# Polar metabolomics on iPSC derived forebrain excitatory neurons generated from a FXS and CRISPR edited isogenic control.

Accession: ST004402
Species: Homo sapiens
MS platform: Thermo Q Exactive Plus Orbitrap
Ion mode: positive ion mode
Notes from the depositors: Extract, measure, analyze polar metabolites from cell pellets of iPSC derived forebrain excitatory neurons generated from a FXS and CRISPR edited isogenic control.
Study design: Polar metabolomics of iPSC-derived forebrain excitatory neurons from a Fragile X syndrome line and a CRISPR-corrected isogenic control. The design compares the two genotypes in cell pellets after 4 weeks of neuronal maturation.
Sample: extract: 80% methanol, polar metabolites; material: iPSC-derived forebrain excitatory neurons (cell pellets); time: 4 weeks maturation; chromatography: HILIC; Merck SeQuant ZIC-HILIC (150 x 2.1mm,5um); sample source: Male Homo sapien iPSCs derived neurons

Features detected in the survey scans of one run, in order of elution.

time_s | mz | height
431 | 126.066 | 1.4e5
431 | 144.928 | 1.1e5
431 | 166.975 | 8.0e4
431 | 120.972 | 6.9e4
431 | 234.918 | 5.8e4
431 | 185.128 | 5.5e4
431 | 197.129 | 5.4e4
431 | 180.113 | 4.0e4
431 | 146.165 | 3.9e4
431 | 101.060 | 3.8e4
431 | 188.071 | 3.7e4
431 | 170.117 | 3.6e4
433 | 102.128 | 2.6e5
433 | 85.077 | 1.3e5
433 | 202.922 | 9.2e4
433 | 141.102 | 7.8e4
433 | 212.033 | 7.0e4
433 | 139.098 | 5.0e4
433 | 168.946 | 4.6e4
433 | 226.936 | 4.1e4
433 | 168.149 | 3.9e4
433 | 185.092 | 3.3e4
433 | 205.086 | 3.1e4
434 | 152.082 | 1.0e5
434 | 182.085 | 8.9e4
434 | 137.984 | 8.6e4
434 | 148.087 | 8.0e4
434 | 405.199 | 7.3e4
434 | 115.964 | 6.8e4
434 | 136.950 | 5.9e4
434 | 162.929 | 5.6e4
434 | 274.057 | 4.5e4
434 | 173.129 | 4.5e4
434 | 203.184 | 3.4e4
434 | 252.159 | 2.8e4
436 | 163.110 | 1.5e5
436 | 124.041 | 1.3e5
436 | 158.081 | 1.3e5
436 | 132.121 | 8.7e4
436 | 103.039 | 7.6e4
